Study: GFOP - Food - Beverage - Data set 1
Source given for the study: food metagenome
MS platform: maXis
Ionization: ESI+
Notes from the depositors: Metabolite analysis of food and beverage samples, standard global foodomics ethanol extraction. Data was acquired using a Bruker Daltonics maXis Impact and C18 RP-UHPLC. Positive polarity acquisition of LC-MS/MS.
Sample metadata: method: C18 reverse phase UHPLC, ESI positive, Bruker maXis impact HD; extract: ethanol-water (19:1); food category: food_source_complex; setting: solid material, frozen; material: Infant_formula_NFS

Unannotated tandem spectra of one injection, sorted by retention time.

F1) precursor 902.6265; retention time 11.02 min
strong (>30%): 902.6251
weak (<5%): 737.4929 621.4198 447.3029 389.2473 302.2136 244.1673 215.1443 186.1264 175.1318 157.1056

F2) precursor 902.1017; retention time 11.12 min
strong (>30%): 902.1005
weak (<5%): 900.5148 899.1134 882.5886 879.0974 707.4580 649.4141 591.3735 533.3251 475.2896 417.2509 87.0463

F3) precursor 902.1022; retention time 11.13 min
strong (>30%): 902.1006
weak (<5%): 899.1317 766.5170 765.5045 708.4582 707.4554 649.4025 592.3721 591.3654 533.3264 475.2918 417.2456 200.1141 99.0805

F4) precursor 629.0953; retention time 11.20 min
strong (>30%): 629.0956
weak (<5%): 447.2920 380.2397

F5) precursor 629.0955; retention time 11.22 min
strong (>30%): 629.0969
weak (<5%): 621.4130 447.2928 438.2946 409.2715 389.2522

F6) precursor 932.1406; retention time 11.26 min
strong (>30%): 932.1463 930.6218
weak (<5%): 929.6930 795.5657 737.5060 389.2555 215.1450 175.1395

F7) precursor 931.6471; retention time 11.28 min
strong (>30%): 931.6377
weak (<5%): 930.0675 929.6637 929.5854 881.5883 823.5546 707.4634 649.4113 622.4184 475.2913 200.1230

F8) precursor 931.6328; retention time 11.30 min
strong (>30%): 931.6336
weak (<5%): 707.4638 649.4096 591.3661 475.2927 206.1385 200.1233 157.1226 99.0829

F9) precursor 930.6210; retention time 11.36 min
strong (>30%): 930.6200
weak (<5%): 928.1346 908.0955 907.6087 765.4923 707.4513 591.3743 533.3305 475.2868 417.2445 341.1819 229.1388 177.1200

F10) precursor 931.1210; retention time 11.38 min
strong (>30%): 931.1236
weak (<5%): 908.5900 765.4882 200.1220

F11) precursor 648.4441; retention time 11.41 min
strong (>30%): 648.4426
weak (<5%): 380.2411

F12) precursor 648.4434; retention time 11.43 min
strong (>30%): 648.4442
weak (<5%): 632.4343 563.3818 525.8502 505.3382 389.2494

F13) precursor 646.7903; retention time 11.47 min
strong (>30%): 632.7655 475.2868 467.3114 438.2909 423.2680 331.2126 115.9683

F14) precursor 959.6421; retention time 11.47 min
strong (>30%): 959.6444
weak (<5%): 957.6639 937.1425 649.4172 591.3782 258.1715

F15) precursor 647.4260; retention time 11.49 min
strong (>30%): 647.4267
medium (5-30%): 633.0863 632.4173 632.0911 621.4211 447.2994 438.2835 389.2570 380.7495
weak (<5%): 423.2637 410.2715 380.2478

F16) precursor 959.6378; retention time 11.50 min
strong (>30%): 959.6412
weak (<5%): 957.1828 795.5524 765.5017 707.4622 591.3755 533.3307 475.2919 417.2541 233.1729 229.1447

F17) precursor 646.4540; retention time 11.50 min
strong (>30%): 632.7576 632.4212 632.0958 621.4094 506.3495 467.3084 447.2889 409.2661 380.2441 351.2283

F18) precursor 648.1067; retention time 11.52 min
strong (>30%): 648.1069
weak (<5%): 632.7653 632.4238 632.0895 622.4351 505.3303 447.2879 409.2653 394.2423 380.7502 117.0904

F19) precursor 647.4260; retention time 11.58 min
strong (>30%): 647.4252
medium (5-30%): 632.4191
weak (<5%): 632.1023

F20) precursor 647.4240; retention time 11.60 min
strong (>30%): 647.4233
medium (5-30%): 632.0831

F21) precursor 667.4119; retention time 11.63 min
strong (>30%): 667.4131
medium (5-30%): 651.7667

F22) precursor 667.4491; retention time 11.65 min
strong (>30%): 667.4515
weak (<5%): 651.7681 651.4315

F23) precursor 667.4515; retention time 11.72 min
strong (>30%): 667.4509
weak (<5%): 651.7760 651.4232 563.3809 496.3497 475.2829 467.2977 438.2971

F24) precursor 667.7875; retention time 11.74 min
strong (>30%): 667.7883
weak (<5%): 665.5414 665.4441 652.4363 652.1023 651.7704 651.4321 611.9045 563.3847 496.3340 481.3168 468.3225 447.2865 409.7624 313.1986

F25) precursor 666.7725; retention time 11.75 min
strong (>30%): 666.7719
medium (5-30%): 651.7770 651.4326
weak (<5%): 652.1143 525.8553 505.3425 467.8155 447.3025 438.2818 389.2524

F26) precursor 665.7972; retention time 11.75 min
strong (>30%): 652.4414 651.7617 651.4363 563.3811 447.2942 409.2634
medium (5-30%): 663.4324 496.3308 438.2906 351.2352 322.7129 175.1341 99.0831

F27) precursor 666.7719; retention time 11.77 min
strong (>30%): 666.7715
medium (5-30%): 651.4383
weak (<5%): 662.9158 651.7674 646.4493 591.3727 505.3383 496.3289 438.7922

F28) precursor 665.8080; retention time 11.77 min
strong (>30%): 663.4911 662.4584 652.0991 651.7673 651.4387 525.3549 505.3465 496.3270 475.2863 438.2874 409.2607 117.0927

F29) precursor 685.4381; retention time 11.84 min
strong (>30%): 685.4379
weak (<5%): 685.2877

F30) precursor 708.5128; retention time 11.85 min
strong (>30%): 664.4578 663.4563 608.3970 607.3923 552.3332 551.3300 495.2673
medium (5-30%): 665.4644 609.4014 553.3388 496.2703 439.2043
weak (<5%): 708.5197 706.1354 705.8026 705.4674 687.4644 667.4464 497.2750 495.1818 440.2102
